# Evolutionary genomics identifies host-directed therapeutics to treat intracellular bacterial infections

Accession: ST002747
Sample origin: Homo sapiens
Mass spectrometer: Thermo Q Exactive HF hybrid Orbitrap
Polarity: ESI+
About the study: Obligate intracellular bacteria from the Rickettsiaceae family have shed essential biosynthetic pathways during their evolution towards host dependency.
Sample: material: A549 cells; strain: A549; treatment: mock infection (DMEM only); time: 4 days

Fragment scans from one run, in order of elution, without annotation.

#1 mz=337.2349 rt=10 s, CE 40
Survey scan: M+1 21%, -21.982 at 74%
  337.235 : 100
  311.828 : 8
  301.784 : 17
  80.949 : 9
  56.063 : 8

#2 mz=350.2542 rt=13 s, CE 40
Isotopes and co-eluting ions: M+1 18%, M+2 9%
  350.255 : 33
  343.792 : 12
  333.285 : 13
  270.024 : 14
  218.157 : 18
  176.860 : 13
  171.120 : 100
  143.089 : 13
  133.105 : 63
  113.060 : 16
  109.032 : 15
  107.053 : 23
  105.074 : 89
  93.037 : 13
  87.063 : 13

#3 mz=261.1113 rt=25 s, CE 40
  243.102 : 100
  217.106 : 78

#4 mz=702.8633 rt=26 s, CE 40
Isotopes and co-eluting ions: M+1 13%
  616.689 : 3
  581.077 : 3
  563.618 : 4
  430.916 : 11
  375.801 : 3
  362.926 : 34
  301.791 : 8
  294.940 : 5
  226.952 : 70
  158.964 : 47
  108.085 : 3
  90.977 : 100
  89.060 : 7
  82.052 : 3

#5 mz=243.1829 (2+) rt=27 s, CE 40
  424.306 : 4
  302.196 : 27
  243.183 : 45
  202.107 : 5
  193.139 : 8
  128.107 : 4
  123.117 : 28
  102.092 : 100
  95.087 : 3
  85.066 : 4
  84.082 : 10
  81.071 : 17
  67.055 : 3
  62.061 : 13
  57.071 : 4

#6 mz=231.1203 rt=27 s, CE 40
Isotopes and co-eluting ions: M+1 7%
  231.121 : 100
  158.025 : 1
  132.103 : 1
  81.071 : 1
  72.082 : 10

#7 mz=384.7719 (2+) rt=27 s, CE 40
  585.374 : 6
  384.773 : 69
  284.186 : 3
  202.108 : 13
  145.050 : 5
  128.107 : 5
  123.117 : 17
  103.095 : 3
  102.092 : 100
  84.082 : 17
  81.071 : 13
  62.061 : 7

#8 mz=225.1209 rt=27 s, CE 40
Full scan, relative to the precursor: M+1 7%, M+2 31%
  225.120 : 100
  207.100 : 7
  165.091 : 9
  161.097 : 5
  123.081 : 10
  105.071 : 4
  102.128 : 5
  97.066 : 5
  95.086 : 7
  94.125 : 4
  69.071 : 3
  69.046 : 5
  67.055 : 6

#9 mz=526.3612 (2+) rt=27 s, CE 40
  868.556 : 5
  526.362 : 92
  375.766 : 4
  285.182 : 3
  284.186 : 4
  202.108 : 17
  184.170 : 5
  145.050 : 8
  128.108 : 6
  123.117 : 15
  102.092 : 100
  84.082 : 29
  81.071 : 14

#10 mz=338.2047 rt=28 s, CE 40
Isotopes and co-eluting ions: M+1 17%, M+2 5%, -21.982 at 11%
  338.205 : 100
  301.801 : 1
  272.063 : 1
  101.060 : 1

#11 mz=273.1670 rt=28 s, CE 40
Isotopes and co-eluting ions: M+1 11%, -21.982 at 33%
  273.167 : 100
  90.977 : 1

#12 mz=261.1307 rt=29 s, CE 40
  261.133 : 100
  243.101 : 11
  217.106 : 6
  91.937 : 1
  86.098 : 1

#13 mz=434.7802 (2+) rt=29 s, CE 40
  585.377 : 3
  485.286 : 4
  434.781 : 100
  335.230 : 6
  334.728 : 25
  324.216 : 4
  301.781 : 4
  285.183 : 5
  284.186 : 8
  234.177 : 4
  228.122 : 3
  202.108 : 46
  184.134 : 3
  145.050 : 22
  128.108 : 4
  123.117 : 31
  102.092 : 79
  101.024 : 2
  99.045 : 6
  95.086 : 3
  88.113 : 4
  84.082 : 27
  81.071 : 26
  67.055 : 4
  62.061 : 5

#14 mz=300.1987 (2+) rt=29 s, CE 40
  459.271 : 4
  416.230 : 9
  345.239 : 7
  324.215 : 6
  302.197 : 16
  300.199 : 100
  283.176 : 16
  250.155 : 10
  216.123 : 39
  202.108 : 32
  197.129 : 5
  193.640 : 6
  193.139 : 74
  169.134 : 8
  159.066 : 23
  145.050 : 14
  143.095 : 9
  133.086 : 10
  128.108 : 5
  123.117 : 52
  115.057 : 5
  115.040 : 12
  106.066 : 7
  102.092 : 100
  99.045 : 22
  95.086 : 6
  89.060 : 23
  85.065 : 6
  84.082 : 26
  81.071 : 37
  72.082 : 4
  70.066 : 26
  67.055 : 7
  62.061 : 14
  58.066 : 10
  57.071 : 8

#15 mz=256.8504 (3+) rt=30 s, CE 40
  346.246 : 3
  345.238 : 15
  324.218 : 7
  314.711 : 3
  302.197 : 32
  301.786 : 4
  256.851 : 9
  240.196 : 6
  223.489 : 4
  202.108 : 22
  193.641 : 6
  193.139 : 45
  173.123 : 3
  164.610 : 5
  145.050 : 13
  143.095 : 5
  128.107 : 5
  124.121 : 3
  123.117 : 50
  114.566 : 3
  111.045 : 4
  102.092 : 100
  97.066 : 4
  95.086 : 8
  85.066 : 7
  84.082 : 14
  81.071 : 35
  67.055 : 7
  62.061 : 8
  58.066 : 6
  57.071 : 9
  55.055 : 3

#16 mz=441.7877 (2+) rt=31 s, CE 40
  699.410 : 5
  585.376 : 6
  441.789 : 100
  335.230 : 7
  334.728 : 25
  285.181 : 5
  284.186 : 8
  234.178 : 3
  216.123 : 29
  202.108 : 29
  184.134 : 3
  159.065 : 15
  145.050 : 13
  128.107 : 6
  123.117 : 35
  115.039 : 8
  103.095 : 3
  102.092 : 97
  99.045 : 11
  95.086 : 5
  84.082 : 36
  81.071 : 31
  67.055 : 4
  62.061 : 6

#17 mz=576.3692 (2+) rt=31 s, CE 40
  968.577 : 3
  868.554 : 4
  576.371 : 100
  485.289 : 2
  476.319 : 5
  375.769 : 3
  301.799 : 2
  285.182 : 6
  284.186 : 8
  228.124 : 3
  202.108 : 39
  184.169 : 2
  166.159 : 3
  145.050 : 24
  128.108 : 3
  123.117 : 20
  110.097 : 2
  102.128 : 2
  102.092 : 53
  101.024 : 3
  99.044 : 5
  95.086 : 4
  88.113 : 2
  84.082 : 33
  81.071 : 17

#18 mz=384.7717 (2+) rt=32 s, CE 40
  585.375 : 5
  384.773 : 59
  334.729 : 4
  318.215 : 5
  317.882 : 13
  302.197 : 4
  285.183 : 3
  284.186 : 7
  243.148 : 5
  234.179 : 3
  202.108 : 38
  197.079 : 3
  193.139 : 9
  145.050 : 18
  143.095 : 3
  128.107 : 5
  123.117 : 33
  123.042 : 9
  103.096 : 4
  102.092 : 100
  99.045 : 4
  95.086 : 4
  88.113 : 4
  85.066 : 3
  84.082 : 28
  81.071 : 27
  67.055 : 4
  62.061 : 6
  59.050 : 15
  58.066 : 6
  57.071 : 4

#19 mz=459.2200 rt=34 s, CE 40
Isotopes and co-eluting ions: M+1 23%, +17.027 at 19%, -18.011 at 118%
  459.217 : 100
  329.156 : 37
  301.788 : 78
  269.137 : 43
  267.761 : 28
  197.079 : 42
  181.085 : 39
  137.058 : 57
  123.043 : 92
  102.128 : 37
  97.065 : 49
  88.113 : 52
  59.061 : 86

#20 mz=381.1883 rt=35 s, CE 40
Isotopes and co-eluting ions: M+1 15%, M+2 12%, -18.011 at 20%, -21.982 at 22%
  381.183 : 100
  301.787 : 22
  223.095 : 23
  209.080 : 29
  179.105 : 32
  135.866 : 9
  123.081 : 14
  123.043 : 13
  97.066 : 10
  76.005 : 8

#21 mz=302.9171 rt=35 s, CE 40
  302.917 : 40
  201.942 : 6
  200.935 : 3
  88.022 : 100
  72.999 : 3

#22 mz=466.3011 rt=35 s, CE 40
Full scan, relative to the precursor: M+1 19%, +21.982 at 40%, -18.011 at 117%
  323.080 : 37
  301.778 : 81
  123.081 : 79
  120.082 : 50
  109.102 : 38
  99.045 : 100
  97.066 : 52
  67.055 : 42
  57.035 : 45
  57.008 : 34
  53.027 : 33

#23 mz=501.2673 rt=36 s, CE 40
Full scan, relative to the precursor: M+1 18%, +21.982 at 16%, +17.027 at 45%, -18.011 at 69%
  501.262 : 100
  301.791 : 66
  255.122 : 25
  235.917 : 22
  220.178 : 22
  193.120 : 23
  181.084 : 39
  123.042 : 61
  102.128 : 27
  88.113 : 31
  80.872 : 24
  59.061 : 53
  50.011 : 21

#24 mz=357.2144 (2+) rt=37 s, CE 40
  459.273 : 4
  417.229 : 5
  416.228 : 22
  357.215 : 91
  324.218 : 3
  316.931 : 3
  291.193 : 4
  263.163 : 3
  250.656 : 16
  250.184 : 4
  250.155 : 92
  242.140 : 4
  217.127 : 6
  216.123 : 100
  202.107 : 30
  184.134 : 4
  176.092 : 6
  159.065 : 62
  145.050 : 16
  143.094 : 36
  124.121 : 4
  123.117 : 53
  115.039 : 29
  114.566 : 10
  102.092 : 20
  99.045 : 54
  95.086 : 10
  92.553 : 3
  88.022 : 9
  87.045 : 5
  84.082 : 33
  81.071 : 45
  67.055 : 7
  58.066 : 16
  57.071 : 4
  55.019 : 7

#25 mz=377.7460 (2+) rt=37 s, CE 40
  377.747 : 98
  371.220 : 14
  354.245 : 5
  324.218 : 9
  302.196 : 18
  301.812 : 11
  301.770 : 7
  301.164 : 7
  273.120 : 4
  241.272 : 4
  234.179 : 8
  202.108 : 40
  193.641 : 13
  193.139 : 63
  145.050 : 20
  139.112 : 4
  128.107 : 6
  123.117 : 58
  121.101 : 29
  113.060 : 5
  102.092 : 100
  101.060 : 4
  99.045 : 7
  97.066 : 4
  95.086 : 11
  93.071 : 13
  85.066 : 4
  84.081 : 17
  84.045 : 4
  81.071 : 47
  79.055 : 13
  67.055 : 11
  62.061 : 12
  58.066 : 8
  57.071 : 6
  55.055 : 7

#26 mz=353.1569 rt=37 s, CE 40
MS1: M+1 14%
  353.157 : 100
  318.336 : 2
  301.791 : 7
  235.986 : 2
  181.084 : 2
  137.096 : 3
  123.081 : 5
  123.042 : 3
  112.148 : 2
  95.086 : 3
  50.984 : 2

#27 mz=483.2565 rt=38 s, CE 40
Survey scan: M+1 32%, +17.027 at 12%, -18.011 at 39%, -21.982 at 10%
  483.261 : 100
  416.185 : 36
  301.798 : 59
  198.195 : 30
  123.042 : 38
  67.041 : 23
  59.050 : 59
  57.035 : 29

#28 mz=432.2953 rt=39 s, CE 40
  301.811 : 40
  301.778 : 46
  134.069 : 35
  133.087 : 30
  133.065 : 80
  123.082 : 38
  119.086 : 31
  115.076 : 28
  102.128 : 52
  99.045 : 41
  97.066 : 45
  89.061 : 58
  88.113 : 100
  59.942 : 27

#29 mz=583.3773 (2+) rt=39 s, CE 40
  982.577 : 5
  583.379 : 100
  447.834 : 4
  432.785 : 4
  324.215 : 6
  301.783 : 10
  285.182 : 6
  284.186 : 8
  216.124 : 19
  202.107 : 19
  184.170 : 5
  183.732 : 4
  159.066 : 10
  145.050 : 14
  123.117 : 23
  115.039 : 4
  113.684 : 3
  102.502 : 3
  102.400 : 3
  102.092 : 69
  99.045 : 5
  97.827 : 4
  84.082 : 35
  83.221 : 4
  81.071 : 17

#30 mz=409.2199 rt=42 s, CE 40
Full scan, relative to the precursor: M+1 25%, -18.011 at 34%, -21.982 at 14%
  409.214 : 76
  384.758 : 36
  378.047 : 38
  301.808 : 100
  261.012 : 34
  123.042 : 40
  80.046 : 35

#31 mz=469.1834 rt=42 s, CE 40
  469.179 : 100
  301.781 : 35
  185.116 : 17
  133.066 : 40
  114.003 : 17
  102.129 : 55
  59.061 : 21

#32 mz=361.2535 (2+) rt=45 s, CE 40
  657.701 : 5
  619.078 : 4
  361.254 : 100
  338.234 : 31
  302.197 : 14
  301.794 : 7
  298.202 : 7
  279.327 : 4
  195.140 : 4
  187.992 : 4
  139.076 : 4
  138.717 : 4
  123.117 : 30
  121.025 : 4
  109.102 : 7
  102.092 : 61
  95.086 : 7
  84.082 : 12
  81.071 : 12
  80.147 : 4
  75.819 : 4
  65.827 : 3
  65.486 : 4
  62.900 : 4
  62.061 : 6
  53.325 : 4
  50.757 : 3

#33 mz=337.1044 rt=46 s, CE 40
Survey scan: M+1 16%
  337.105 : 100
  301.799 : 3
  180.016 : 2
  96.028 : 2
  95.954 : 2
  94.037 : 2
  67.065 : 1

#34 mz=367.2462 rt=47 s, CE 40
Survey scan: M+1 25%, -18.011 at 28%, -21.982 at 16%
  367.246 : 100
  324.408 : 6
  301.808 : 9
  301.776 : 11
  145.699 : 6
  99.141 : 6
  58.729 : 5

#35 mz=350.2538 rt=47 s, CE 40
  332.118 : 14
  301.792 : 28
  218.158 : 17
  216.798 : 17
  171.120 : 100
  143.090 : 19
  133.106 : 57
  105.074 : 66
  80.948 : 14

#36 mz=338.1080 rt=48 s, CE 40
  338.109 : 100
  332.715 : 8
  301.798 : 30
  270.767 : 9
  193.241 : 8

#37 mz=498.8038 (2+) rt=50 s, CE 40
  985.126 : 6
  699.406 : 13
  498.805 : 100
  473.477 : 5
  442.334 : 5
  392.247 : 15
  391.744 : 60
  383.220 : 5
  337.641 : 5
  301.797 : 7
  291.195 : 6
  285.183 : 18
  284.683 : 13
  284.186 : 10
  242.139 : 7
  217.681 : 6
  216.124 : 70
  203.111 : 7
  202.108 : 43
  190.656 : 6
  184.133 : 12
  159.066 : 42
  156.865 : 7
  145.050 : 18
  124.121 : 6
  123.117 : 45
  115.039 : 20
  102.128 : 6
  102.092 : 21
  99.045 : 26
  95.086 : 7
  90.018 : 6
  88.113 : 8
  84.082 : 62
  81.071 : 35
  69.506 : 6

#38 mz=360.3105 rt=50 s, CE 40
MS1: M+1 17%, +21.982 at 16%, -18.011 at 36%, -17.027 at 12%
  301.797 : 100
  154.822 : 56
  153.651 : 59
  137.490 : 53
  125.906 : 48
  110.379 : 57
  59.611 : 49

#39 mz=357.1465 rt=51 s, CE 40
  357.148 : 100
  314.707 : 11
  301.786 : 36
  283.282 : 13
  251.183 : 13

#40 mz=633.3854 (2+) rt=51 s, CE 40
  1222.119 : 11
  1053.977 : 11
  633.386 : 100
  301.797 : 20
  243.584 : 9
  216.124 : 13
  202.108 : 26
  164.822 : 8
  159.066 : 17
  150.922 : 10
  126.914 : 9
  123.118 : 25
  102.092 : 11
